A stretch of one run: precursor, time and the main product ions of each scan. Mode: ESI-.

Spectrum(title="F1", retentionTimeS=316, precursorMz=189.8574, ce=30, peaks={61.987: 154, 143.864: 1000, 161.875: 516, 189.858: 151})

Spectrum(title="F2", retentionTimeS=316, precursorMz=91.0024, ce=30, peaks={56.666: 882, 72.734: 1000})

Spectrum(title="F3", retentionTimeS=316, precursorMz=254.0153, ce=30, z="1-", peaks={61.987: 1000})

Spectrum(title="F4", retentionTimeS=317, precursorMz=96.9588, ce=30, peaks={79.956: 57, 96.959: 1000})

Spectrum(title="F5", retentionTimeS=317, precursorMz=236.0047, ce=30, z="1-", peaks={61.987: 1000, 142.998: 108, 173.008: 11})

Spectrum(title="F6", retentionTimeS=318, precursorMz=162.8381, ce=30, peaks={59.012: 23, 162.838: 1000})

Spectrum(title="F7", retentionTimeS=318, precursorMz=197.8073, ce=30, peaks={61.987: 22, 153.899: 10, 160.841: 315, 162.838: 849, 197.807: 1000})

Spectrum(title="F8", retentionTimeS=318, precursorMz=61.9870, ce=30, peaks={61.987: 1000})

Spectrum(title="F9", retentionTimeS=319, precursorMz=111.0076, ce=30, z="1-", peaks={55.018: 221, 66.983: 14, 83.013: 1000, 111.008: 165})

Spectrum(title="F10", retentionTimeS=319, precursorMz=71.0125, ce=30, peaks={53.002: 104, 68.997: 19, 71.013: 1000})

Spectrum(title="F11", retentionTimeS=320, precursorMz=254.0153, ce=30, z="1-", peaks={61.987: 1000, 142.997: 12, 213.787: 11})

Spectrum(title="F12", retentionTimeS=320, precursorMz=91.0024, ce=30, peaks={63.966: 963, 85.224: 1000})

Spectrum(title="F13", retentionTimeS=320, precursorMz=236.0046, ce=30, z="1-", peaks={61.987: 1000, 142.998: 109, 173.009: 12})

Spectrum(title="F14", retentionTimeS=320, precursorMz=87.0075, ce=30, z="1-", peaks={82.156: 130, 87.008: 1000})

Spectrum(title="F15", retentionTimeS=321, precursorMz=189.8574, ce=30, peaks={61.987: 143, 143.864: 1000, 161.875: 500, 189.858: 147})

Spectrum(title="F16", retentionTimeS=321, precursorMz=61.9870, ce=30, peaks={61.987: 1000})

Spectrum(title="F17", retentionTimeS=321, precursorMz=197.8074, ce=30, peaks={61.987: 14, 160.841: 344, 162.838: 847, 197.807: 1000})

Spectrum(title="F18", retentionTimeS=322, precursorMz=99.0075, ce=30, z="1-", peaks={53.002: 47, 68.997: 15, 71.013: 1000, 99.008: 113})

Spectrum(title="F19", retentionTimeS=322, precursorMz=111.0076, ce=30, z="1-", peaks={55.018: 251, 65.060: 21, 83.013: 1000, 83.979: 20, 111.008: 224})

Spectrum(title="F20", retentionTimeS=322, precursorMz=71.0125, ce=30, peaks={53.002: 113, 68.997: 43, 71.013: 1000})

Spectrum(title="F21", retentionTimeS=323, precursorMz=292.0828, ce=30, peaks={72.992: 66, 100.003: 51, 119.049: 622, 145.029: 50, 163.039: 1000, 248.092: 16, 292.083: 668})

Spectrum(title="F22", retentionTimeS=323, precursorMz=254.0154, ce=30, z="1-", peaks={61.987: 1000, 142.998: 12, 214.534: 17})

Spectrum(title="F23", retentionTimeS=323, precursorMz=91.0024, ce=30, peaks={61.388: 962, 74.742: 1000})

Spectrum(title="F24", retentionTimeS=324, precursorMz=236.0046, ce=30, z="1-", peaks={61.987: 1000, 142.998: 92})

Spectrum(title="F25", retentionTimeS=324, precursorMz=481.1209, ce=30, peaks={59.013: 19, 74.990: 174, 75.993: 22, 79.956: 124, 95.951: 301, 96.959: 1000, 97.958: 38, 116.016: 30, 121.028: 241, 122.032: 132, 179.997: 29, 195.974: 174, 196.977: 73, 221.100: 206, 259.013: 30, 301.058: 246, 359.030: 34, 481.116: 29})

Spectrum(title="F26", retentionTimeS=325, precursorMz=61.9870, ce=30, peaks={61.987: 1000})

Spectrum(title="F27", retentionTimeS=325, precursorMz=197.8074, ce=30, peaks={51.980: 10, 99.008: 12, 160.841: 354, 162.026: 11, 162.838: 894, 197.808: 1000})

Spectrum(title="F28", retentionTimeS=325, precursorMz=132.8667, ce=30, peaks={71.013: 562, 72.992: 121, 89.023: 74, 115.003: 864, 132.867: 1000})

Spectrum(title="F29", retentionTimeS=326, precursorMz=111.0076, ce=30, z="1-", peaks={55.018: 256, 60.923: 26, 83.013: 1000, 111.008: 157})

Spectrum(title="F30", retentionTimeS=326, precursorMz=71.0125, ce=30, peaks={53.002: 128, 68.997: 21, 71.013: 1000})

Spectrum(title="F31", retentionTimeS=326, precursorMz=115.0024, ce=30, peaks={71.013: 1000, 80.540: 60})

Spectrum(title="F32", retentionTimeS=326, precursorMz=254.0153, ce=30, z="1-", peaks={61.987: 1000, 142.998: 11, 213.124: 23})

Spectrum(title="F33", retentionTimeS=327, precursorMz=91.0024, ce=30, peaks={54.163: 994, 55.023: 960, 73.681: 904, 76.655: 1000})

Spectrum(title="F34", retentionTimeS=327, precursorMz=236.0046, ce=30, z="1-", peaks={61.987: 1000, 142.998: 110})

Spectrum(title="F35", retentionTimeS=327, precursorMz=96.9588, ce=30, peaks={78.958: 9, 79.956: 58, 96.959: 1000})

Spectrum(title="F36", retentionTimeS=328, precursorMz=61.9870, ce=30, peaks={61.987: 1000})

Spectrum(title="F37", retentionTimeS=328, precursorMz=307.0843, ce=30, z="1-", peaks={61.009: 28, 87.044: 10, 101.023: 10, 115.020: 34, 120.995: 5, 149.044: 25, 157.030: 106, 175.041: 283, 245.083: 14, 247.062: 23, 307.085: 1000})

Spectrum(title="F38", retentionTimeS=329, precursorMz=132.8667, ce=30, peaks={71.013: 595, 72.992: 118, 89.023: 86, 115.003: 1000, 132.867: 275})

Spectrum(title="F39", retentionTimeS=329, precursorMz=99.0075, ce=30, peaks={53.002: 24, 71.013: 1000, 99.008: 111})

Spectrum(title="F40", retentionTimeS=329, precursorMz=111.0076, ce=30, peaks={55.018: 208, 61.623: 41, 83.013: 1000, 111.008: 225})

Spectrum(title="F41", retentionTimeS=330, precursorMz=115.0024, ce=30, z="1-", peaks={53.087: 67, 60.034: 56, 71.012: 1000, 73.141: 61, 74.993: 62, 75.237: 57, 98.226: 65})

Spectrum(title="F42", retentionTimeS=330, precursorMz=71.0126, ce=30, peaks={53.002: 82, 56.557: 19, 68.997: 27, 71.013: 1000})

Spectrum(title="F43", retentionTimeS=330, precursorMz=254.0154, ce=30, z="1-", peaks={61.987: 1000})

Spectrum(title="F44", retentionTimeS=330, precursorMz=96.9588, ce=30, peaks={78.958: 6, 79.956: 62, 96.959: 1000})

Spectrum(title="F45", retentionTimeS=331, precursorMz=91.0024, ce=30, peaks={62.520: 951, 68.740: 1000, 88.419: 879})

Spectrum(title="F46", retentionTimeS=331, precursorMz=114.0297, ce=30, peaks={59.024: 98, 71.024: 325, 114.030: 1000})

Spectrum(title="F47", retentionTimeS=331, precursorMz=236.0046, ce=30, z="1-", peaks={61.987: 1000, 142.998: 114, 173.009: 13, 192.066: 13})

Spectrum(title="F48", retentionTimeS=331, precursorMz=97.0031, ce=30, peaks={79.956: 780, 97.003: 1000})

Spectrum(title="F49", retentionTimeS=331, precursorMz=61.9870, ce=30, peaks={61.987: 1000})

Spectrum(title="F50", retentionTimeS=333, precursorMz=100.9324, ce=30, peaks={59.012: 57, 73.028: 135, 100.932: 1000})

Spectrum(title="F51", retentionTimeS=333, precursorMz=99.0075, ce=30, peaks={53.002: 21, 58.061: 14, 71.013: 1000, 99.008: 116})

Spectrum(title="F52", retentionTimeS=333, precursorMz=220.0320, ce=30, peaks={52.953: 18, 54.172: 15, 59.865: 17, 61.987: 1000, 95.841: 14, 100.983: 15, 114.491: 15, 129.739: 15})

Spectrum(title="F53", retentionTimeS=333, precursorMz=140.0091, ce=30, peaks={97.003: 1000, 129.307: 29, 134.305: 28})

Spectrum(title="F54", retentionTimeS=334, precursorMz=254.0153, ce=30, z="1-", peaks={61.987: 1000})

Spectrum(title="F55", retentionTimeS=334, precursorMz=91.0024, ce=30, peaks={63.252: 880, 63.396: 1000, 65.710: 845})

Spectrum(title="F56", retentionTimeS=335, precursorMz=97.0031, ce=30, peaks={67.101: 16, 78.958: 146, 97.003: 1000})

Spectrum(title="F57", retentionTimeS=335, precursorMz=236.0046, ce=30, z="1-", peaks={61.987: 1000, 142.998: 109, 173.009: 12})

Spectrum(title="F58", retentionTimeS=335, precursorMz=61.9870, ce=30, peaks={61.987: 1000})

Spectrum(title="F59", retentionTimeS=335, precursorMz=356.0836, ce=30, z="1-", peaks={61.987: 1000})

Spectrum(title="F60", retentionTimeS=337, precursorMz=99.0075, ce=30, peaks={53.002: 18, 61.080: 15, 71.013: 1000, 95.895: 18, 99.007: 114})

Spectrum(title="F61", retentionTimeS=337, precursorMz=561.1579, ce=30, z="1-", peaks={61.987: 1000})

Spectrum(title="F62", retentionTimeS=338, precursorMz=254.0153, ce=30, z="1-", peaks={61.987: 1000})

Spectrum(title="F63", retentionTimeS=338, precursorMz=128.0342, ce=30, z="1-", peaks={82.028: 19, 128.034: 1000})

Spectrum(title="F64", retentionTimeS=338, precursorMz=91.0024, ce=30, peaks={53.002: 1000, 53.138: 953, 55.421: 886, 61.625: 975, 62.254: 819, 75.719: 833})

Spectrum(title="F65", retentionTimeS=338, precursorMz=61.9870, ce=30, peaks={61.987: 1000})

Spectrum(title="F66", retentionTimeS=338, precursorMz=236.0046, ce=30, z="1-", peaks={61.987: 1000, 142.998: 111, 173.008: 12, 215.158: 11})

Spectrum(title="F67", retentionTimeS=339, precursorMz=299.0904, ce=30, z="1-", peaks={54.748: 569, 93.458: 566, 175.024: 1000, 183.103: 959, 218.394: 918, 291.054: 836})

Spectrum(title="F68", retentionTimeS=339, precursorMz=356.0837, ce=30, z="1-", peaks={61.987: 1000})

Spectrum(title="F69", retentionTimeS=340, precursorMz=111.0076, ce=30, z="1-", peaks={53.870: 29, 55.018: 273, 67.568: 28, 83.013: 1000, 108.824: 29, 111.008: 176})

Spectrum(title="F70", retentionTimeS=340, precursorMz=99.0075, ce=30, peaks={53.002: 21, 63.935: 16, 71.013: 1000, 78.965: 16, 99.008: 106})

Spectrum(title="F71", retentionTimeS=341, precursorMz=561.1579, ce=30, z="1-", peaks={61.987: 1000, 214.522: 10})

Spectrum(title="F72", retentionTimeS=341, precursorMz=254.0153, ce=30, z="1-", peaks={61.987: 1000})

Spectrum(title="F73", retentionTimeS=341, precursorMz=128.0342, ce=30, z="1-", peaks={82.028: 9, 128.034: 1000})

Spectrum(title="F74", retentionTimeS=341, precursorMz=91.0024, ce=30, peaks={54.454: 882, 55.187: 811, 55.639: 842, 61.227: 897, 62.271: 969, 83.293: 1000})

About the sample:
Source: Arabidopsis thaliana
Acquired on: Thermo Q Exactive HF hybrid Orbitrap
Preparation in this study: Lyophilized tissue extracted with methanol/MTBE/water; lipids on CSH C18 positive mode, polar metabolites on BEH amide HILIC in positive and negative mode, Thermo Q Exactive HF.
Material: plant tissue
Method: HILIC amide, negative mode
Data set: Arabidopsis Nit1 knockout metabolomics
